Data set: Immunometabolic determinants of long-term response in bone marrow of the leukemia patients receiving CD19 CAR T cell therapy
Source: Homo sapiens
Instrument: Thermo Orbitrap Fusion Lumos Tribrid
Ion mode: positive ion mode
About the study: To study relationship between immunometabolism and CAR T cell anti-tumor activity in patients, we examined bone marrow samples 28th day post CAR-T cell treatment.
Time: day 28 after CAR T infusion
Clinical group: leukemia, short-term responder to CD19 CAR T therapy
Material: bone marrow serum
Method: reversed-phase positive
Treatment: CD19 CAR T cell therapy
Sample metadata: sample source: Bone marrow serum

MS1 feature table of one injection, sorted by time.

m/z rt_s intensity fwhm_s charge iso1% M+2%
980.2779 773 9.5e5 18 - - -
379.1731 773 8.1e5 32 - - -
365.1938 773 8.0e5 26 - - -
453.2466 773 7.9e5 30 - - -
760.2204 773 7.9e5 12 - - -
413.2156 773 7.5e5 20 - - -
343.1315 773 7.4e5 5 - - -
439.2305 774 1.2e6 36 - - -
118.1226 774 9.6e5 76 - - -
369.1888 774 9.3e5 23 - - -
341.1949 774 7.7e5 25 - - -
421.2202 774 6.6e5 40 - - -
451.2308 774 6.4e5 28 - - -
327.1419 774 6.4e5 18 - - -
407.2045 774 6.2e5 29 - - -
178.2878 774 3.2e6 3 - - -
130.1590 774 2.6e6 12 - - -
173.2013 774 1.4e6 6 - - -
790.5376 775 9.9e5 10 1 54 -
1073.3084 775 9.3e5 19 1 86 -
482.3242 775 6.5e5 10 - - -
145.1699 775 2.1e6 13 - - -
764.5231 775 1.5e6 8 1 66 -
768.5532 775 1.5e6 10 - - -
186.2217 775 1.3e6 6 - - -
754.5369 775 1.2e6 7 1 48 -
778.5361 775 1.1e6 9 1 64 -
766.5353 775 8.8e5 12 - - -
371.1631 775 7.9e5 4 - - -
802.5370 775 7.1e5 4 - - -
202.2165 776 4.1e6 8 1 13 -
178.1227 776 8.5e5 5 - - -
238.1439 776 8.1e5 12 - - -
730.5388 776 6.8e5 6 - - -
441.2465 776 6.3e5 23 - - -
138.0913 777 4.1e6 7 - - -
785.5871 777 4.1e6 10 - - -
250.1438 777 3.3e6 2 - - -
522.3555 777 2.6e6 10 1 39 -
830.5666 777 2.4e6 10 1 64 -
490.2801 777 2.1e6 2 - - -
703.5750 777 2.1e6 9 1 53 -
323.1468 777 2.0e6 32 1 18 -
226.9517 777 1.9e6 4 - - -
272.1497 777 1.7e6 3 - - -
381.1885 777 1.7e6 35 - - -
828.5516 777 1.6e6 11 1 65 -
367.1728 777 1.5e6 36 - - -
222.1490 777 1.5e6 5 - - -
220.1334 777 1.4e6 10 - - -
498.3458 777 1.3e6 6 - - -
128.1433 777 1.3e6 8 - - -
733.5571 777 1.1e6 9 1 39 -
546.3543 777 1.1e6 9 1 56 -
308.1859 777 1.0e6 6 - - -
213.1132 777 9.0e5 10 - - -
274.2741 777 8.9e5 3 - - -
204.1383 777 8.2e5 4 - - -
278.1750 777 7.9e5 5 - - -
208.1332 777 7.8e5 4 - - -
527.2827 777 6.8e5 9 - - -
262.1802 777 6.7e5 5 - - -
835.6038 777 6.4e5 13 - - -
292.1912 777 6.3e5 6 - - -
809.5881 777 5.4e6 12 1 35 -
180.1020 777 2.6e6 2 - - -
234.1491 777 2.4e6 2 - - -
165.1135 777 2.3e6 6 - - -
266.1386 777 1.5e6 26 - - -
761.5857 777 1.2e6 8 - - -
701.5600 777 1.2e6 8 - - -
525.3747 777 1.2e6 10 - - -
230.1401 777 1.1e6 2 - - -
164.1070 777 8.5e5 2 - - -
544.3381 777 8.5e5 6 - - -
467.2618 777 8.3e5 27 - - -
162.9666 778 4.8e6 3 - - -
127.9670 778 4.6e6 2 - - -
415.8170 779 3.9e6 5 - - -
336.9087 779 3.3e6 4 - - -
113.5177 779 3.1e6 3 - - -
226.0123 779 2.9e6 4 - - -
142.9804 779 2.8e6 5 - - -
411.8257 779 2.7e6 5 - - -
182.0224 779 2.5e6 4 - - -
152.0706 779 2.3e6 9 - - -
211.0105 779 2.0e6 6 - - -
202.9961 779 1.9e6 3 - - -
146.9546 779 1.7e6 4 - - -
183.0103 779 1.2e6 5 - - -
129.9653 779 9.7e5 6 - - -
414.8192 779 5.2e6 7 - - -
561.7519 779 4.1e6 4 - - -
442.8141 779 4.0e6 6 - - -
443.8118 779 3.4e6 4 - - -
564.7449 779 3.3e6 5 - - -
133.9745 779 3.3e6 3 - - -
101.9645 779 3.3e6 4 - - -
560.7540 779 3.2e6 3 - - -
101.0084 779 2.9e6 5 - - -
482.8428 779 2.7e6 7 - - -
146.9884 779 2.4e6 4 - - -
119.9752 779 2.3e6 3 - - -
120.9649 779 2.2e6 3 - - -
371.7965 779 1.8e6 6 - - -
135.9702 779 1.8e6 4 - - -
304.9212 779 1.7e6 6 - - -
138.9801 780 5.6e6 5 - - -
109.5153 780 4.2e6 7 - - -
119.9571 780 4.2e6 5 - - -
663.6771 780 4.1e6 4 - - -
563.7479 780 4.0e6 6 - - -
181.0145 780 3.2e6 4 - - -
483.8405 780 3.0e6 5 - - -
590.7453 780 2.8e6 5 - - -
439.8207 780 2.7e6 5 - - -
440.8183 780 2.7e6 6 - - -
124.9643 780 2.6e6 4 - - -
710.6814 780 2.5e6 3 - - -
112.5161 780 2.4e6 6 - - -
739.6744 780 2.3e6 3 - - -
463.3281 780 2.2e6 3 - - -
149.9517 780 2.0e6 4 - - -
740.6723 780 1.8e6 3 - - -
518.7405 780 1.8e6 6 - - -
264.8926 780 1.7e6 5 - - -
666.6712 781 5.3e6 6 1 60 60
296.8809 781 5.2e6 5 - - -
482.7125 781 4.2e6 8 - - -
251.8606 781 3.4e6 4 - - -
632.7692 781 3.3e6 4 - - -
126.9674 781 3.2e6 5 - - -
305.9194 781 2.7e6 5 - - -
106.5200 781 2.6e6 5 - - -
462.3294 781 2.6e6 3 - - -
372.7941 781 2.6e6 6 - - -
102.9543 781 2.3e6 4 - - -
126.9701 781 2.0e6 5 - - -
270.8690 781 2.0e6 4 - - -
814.6011 781 1.9e6 3 - - -
120.0255 781 1.9e6 5 - - -
118.5270 781 1.6e6 4 - - -
114.5182 781 1.2e6 3 - - -
494.7122 781 5.3e6 7 2 63 -
125.9623 781 4.8e6 5 - - -
562.7497 781 4.6e6 6 - - -
126.9598 781 2.0e6 4 - - -
118.0280 781 1.9e6 5 - - -
118.9775 781 1.4e6 4 - - -
134.9725 782 4.6e6 6 - - -
494.2132 782 3.8e6 8 - - -
516.7442 782 3.3e6 6 - - -
631.7725 782 3.0e6 6 - - -
482.2126 782 2.8e6 9 - - -
306.9171 782 2.7e6 6 - - -
591.7425 782 2.6e6 6 - - -
107.0190 782 2.5e6 5 - - -
515.7462 782 2.4e6 6 - - -
252.8582 782 3.5e6 6 - - -
517.7422 782 3.0e6 5 - - -
481.8448 782 2.9e6 6 - - -
337.9074 782 2.5e6 6 - - -
299.9643 782 2.3e6 3 - - -
558.7683 782 1.7e6 3 - - -
307.9147 782 1.2e6 7 - - -
132.9569 782 1.1e6 7 - - -
118.9598 782 8.9e5 3 - - -
507.7192 783 2.9e6 4 - - -
885.4922 783 2.7e6 9 1 56 -
402.5596 783 2.4e6 5 - - -
419.7485 783 1.5e6 9 - - -
115.9617 783 1.3e6 7 - - -
329.0942 784 3.5e6 5 - - -
151.0352 784 3.0e6 6 - - -
403.0588 784 2.9e6 6 2 62 -
389.0614 784 2.6e6 2 - - -
483.2123 784 2.5e6 5 - - -
423.5729 784 1.9e6 8 2 61 -
258.9373 784 1.5e6 3 - - -
138.0914 784 1.1e6 11 - - -
707.3753 784 1.1e6 8 - - -
116.9585 784 9.0e5 3 - - -
284.9109 784 8.6e5 10 - - -
328.0954 784 4.3e6 7 - - -
123.0403 784 2.7e6 7 - - -
401.2638 784 2.1e6 4 - - -
787.6021 784 1.7e6 10 - - -
409.0753 784 1.4e6 5 - - -
497.5368 784 1.4e6 5 - - -
311.1625 784 1.2e6 6 - - -
832.5839 784 1.2e6 11 1 79 -
124.0757 784 8.7e5 6 - - -
102.0337 785 5.5e6 2 - - -
328.5940 785 4.6e6 6 - - -
327.5960 785 3.7e6 8 - - -
423.0736 785 2.1e6 7 - - -
299.1436 785 2.1e6 7 - - -
422.5735 785 1.8e6 4 - - -
700.1891 785 1.7e6 7 - - -
348.1092 786 3.6e6 7 - - -
420.2477 786 3.1e6 7 2 34 -
393.5734 786 2.3e6 4 - - -
388.5619 786 2.3e6 5 - - -
134.9725 786 2.3e6 3 - - -
400.7644 786 1.8e6 6 - - -
628.2225 786 1.6e6 8 - - -
422.8455 786 1.5e6 3 - - -
719.3765 786 1.4e6 6 - - -
292.9254 786 1.4e6 4 - - -
398.7619 786 2.3e6 7 - - -
273.9169 786 2.0e6 3 - - -
319.1091 786 1.8e6 6 2 56 -
423.8432 786 1.8e6 3 - - -
339.1227 786 1.8e6 7 - - -
393.0741 786 1.6e6 4 - - -
311.6618 786 1.6e6 9 2 60 -
315.9411 786 1.4e6 3 - - -
403.1497 786 1.1e6 4 - - -
154.0049 786 8.4e5 7 - - -
339.6219 787 3.9e6 6 2 37 -
178.2898 787 3.8e6 2 - - -
410.7618 787 3.5e6 6 1 40 -
184.0734 787 3.2e6 10 - - -
240.0996 787 2.9e6 9 - - -
276.6333 787 2.1e6 8 - - -
316.0253 787 1.6e6 9 - - -
318.6591 787 1.4e6 8 - - -
423.7694 787 1.3e6 4 - - -
288.6409 787 1.2e6 6 - - -
683.2162 787 1.1e6 5 - - -
395.2202 787 1.1e6 7 - - -
507.3238 787 9.9e5 6 - - -
392.5753 787 8.4e5 3 - - -
658.9288 787 7.4e5 4 - - -
309.6234 787 6.7e5 5 - - -
112.9784 787 6.5e5 7 - - -
552.7590 787 5.3e6 7 - - -
277.1327 787 2.5e6 7 - - -
667.4143 787 2.1e6 9 - - -
318.6098 787 2.1e6 4 - - -
733.5570 787 1.7e6 13 - - -
329.5931 787 1.1e6 6 - - -
102.5355 787 1.0e6 5 - - -
754.5377 787 9.3e5 7 - - -
111.0391 787 7.0e5 7 - - -
285.9088 787 6.9e5 7 - - -
280.6724 787 6.7e5 4 - - -
580.2920 788 4.3e6 7 1 25 -
667.9146 788 2.9e6 10 2 92 -
757.5568 788 2.4e6 13 - - -
139.0179 788 1.6e6 10 - - -
379.7427 788 1.4e6 10 - - -
719.8772 788 1.4e6 6 - - -
572.3709 788 1.3e6 10 - - -
626.7238 788 1.3e6 4 2 124 -
362.8506 788 1.3e6 6 3 75 -
394.0730 788 1.0e6 6 - - -
300.1437 788 9.0e5 6 - - -
277.6301 788 8.5e5 3 - - -
117.9594 788 5.0e6 2 - - -
314.0300 788 3.8e6 8 - - -
772.4657 788 3.8e6 5 2 74 -
552.2595 788 3.5e6 9 - - -
369.1747 788 3.4e6 7 3 59 -
317.6601 788 3.2e6 8 - - -
368.8413 788 2.5e6 6 - - -
295.6483 788 2.4e6 6 - - -
655.9143 788 2.4e6 7 2 83 -
315.0280 788 2.3e6 9 - - -
543.7731 788 2.0e6 6 2 70 -
114.0166 788 1.9e6 6 - - -
355.0563 788 1.9e6 9 - - -
411.2638 788 1.9e6 7 - - -
658.4283 788 1.0e6 4 - - -
800.4257 788 9.6e5 6 2 131 -
269.6435 788 9.3e5 4 - - -
646.4283 788 8.1e5 6 - - -
785.5867 789 4.4e6 13 1 79 -
318.1596 789 3.1e6 8 1 24 -
732.5533 789 2.8e6 13 - - -
289.1771 789 2.2e6 8 2 35 -
522.8004 789 1.5e6 5 - - -
356.0543 789 1.4e6 7 - - -
280.1712 789 1.3e6 9 - - -
140.9617 789 1.3e6 9 - - -
286.1383 789 9.8e5 6 - - -
181.9883 789 9.7e5 6 - - -
422.7621 789 9.1e5 6 - - -
175.9547 789 9.0e5 7 - - -
762.9781 789 8.8e5 4 - - -
393.7580 789 8.5e5 4 - - -
297.6662 789 7.4e5 3 - - -
526.3774 789 6.5e5 5 - - -
680.4169 790 1.5e6 6 2 91 -
655.4135 790 1.4e6 8 - - -
766.5741 790 1.4e6 9 - - -
538.8148 790 1.3e6 5 2 99 -
534.2951 790 9.6e5 7 - - -
184.4856 790 6.8e5 5 - - -
756.5534 790 5.0e6 14 - - -
771.9657 790 1.7e6 5 - - -
543.2725 790 1.1e6 5 - - -
573.3747 790 8.1e5 6 - - -
268.2457 790 7.5e5 6 - - -
764.5221 790 7.2e5 4 - - -
669.9252 790 6.6e5 3 - - -
223.9885 791 5.1e6 19 - - -
810.5934 791 2.2e6 12 - - -
112.9667 791 1.8e6 31 - - -
834.5997 791 1.4e6 7 - - -
354.9319 791 1.1e6 8 - - -
178.2876 791 2.7e6 4 - - -
195.9935 792 2.9e6 23 - - -
780.5528 792 2.9e6 13 1 57 -
804.5518 792 1.5e6 7 - - -
459.2490 792 1.3e6 6 - - -
110.0084 792 1.3e6 5 - - -
182.9619 792 1.2e6 10 - - -
675.5429 792 1.2e6 7 - - -
523.3004 792 1.2e6 6 - - -
730.5386 792 1.0e6 6 - - -
703.5744 793 3.6e6 13 1 49 -
591.2625 793 2.4e6 8 1 42 -
701.5594 793 2.4e6 8 1 52 -
520.3394 793 1.5e6 13 - - -
178.9908 793 1.4e6 24 - - -
119.0136 793 3.5e6 7 - - -
178.2898 793 2.9e6 6 - - -
154.9669 793 1.6e6 30 - - -
130.5216 794 1.2e6 5 - - -
729.5912 794 1.1e6 13 - - -
167.9985 795 1.6e6 23 - - -
537.8076 796 1.2e6 7 - - -
537.3083 796 1.0e6 8 - - -
290.1409 797 2.5e6 9 2 48 -
1017.6878 797 1.8e6 5 - - -
149.9880 797 1.3e6 25 - - -
540.3045 797 1.1e6 9 - - -
289.6416 797 2.8e6 9 - - -
544.3379 797 2.6e6 7 - - -
280.6549 798 2.2e6 11 - - -
132.0036 798 2.2e6 20 - - -
126.9719 800 3.8e6 23 - - -
595.2569 800 8.4e5 11 - - -
173.0302 801 1.1e6 17 - - -
145.0352 801 3.4e6 28 - - -
147.0309 801 2.6e6 16 - - -
289.1429 802 1.4e6 12 - - -
182.9619 802 7.1e5 21 - - -
296.1467 802 3.3e6 12 2 36 -
596.2634 803 8.9e5 11 - - -
621.2726 803 7.4e5 11 - - -
110.0085 803 6.3e5 15 - - -
288.6412 804 4.3e6 12 - - -
295.6428 804 7.1e5 11 - - -
172.9771 807 4.1e6 44 - - -
131.9742 807 1.5e6 24 - - -
288.1373 807 1.3e6 7 - - -
139.9633 807 9.2e5 18 - - -
110.5217 807 7.4e5 16 - - -
115.9640 808 2.7e6 16 - - -
111.9844 809 2.8e6 8 - - -
111.9683 809 2.4e6 7 - - -
172.9564 809 1.7e6 27 - - -
287.8891 809 1.7e6 11 - - -
114.9641 809 1.0e6 18 - - -
140.9617 809 8.2e5 18 - - -
127.9668 809 7.4e5 49 - - -
147.9705 809 1.5e6 13 - - -
180.9899 809 6.3e5 19 - - -
138.9953 810 1.9e6 19 - - -
299.9129 810 1.2e6 15 - - -
149.9561 810 1.1e6 20 - - -
276.8967 810 1.0e6 16 - - -
111.9683 811 2.4e6 11 - - -
152.9949 811 9.4e5 21 - - -
204.9668 811 7.4e5 48 - - -
130.9664 812 2.9e6 9 - - -
159.9691 812 1.5e6 19 - - -
304.8918 812 1.2e6 16 - - -
114.9714 812 1.1e6 10 - - -
167.9818 812 6.9e5 44 - - -
111.9844 813 3.0e6 6 - - -
155.9937 813 7.0e5 24 - - -
139.9822 814 9.5e5 7 - - -
112.0181 815 2.6e6 4 - - -
143.0396 815 1.4e6 27 - - -
130.0079 816 1.2e6 29 - - -
100.5099 818 2.7e6 8 - - -
126.9719 818 2.3e6 3 - - -
114.9714 818 1.1e6 4 - - -
110.0200 821 4.0e6 8 - - -
184.9610 821 8.6e5 52 - - -
241.8839 821 4.4e6 19 - - -
111.9844 821 2.8e6 37 - - -
126.9719 821 2.1e6 2 - - -
125.9862 821 1.6e6 6 - - -
111.9683 821 1.4e6 9 - - -
254.9155 821 8.3e5 19 - - -
280.9155 821 7.3e5 18 - - -
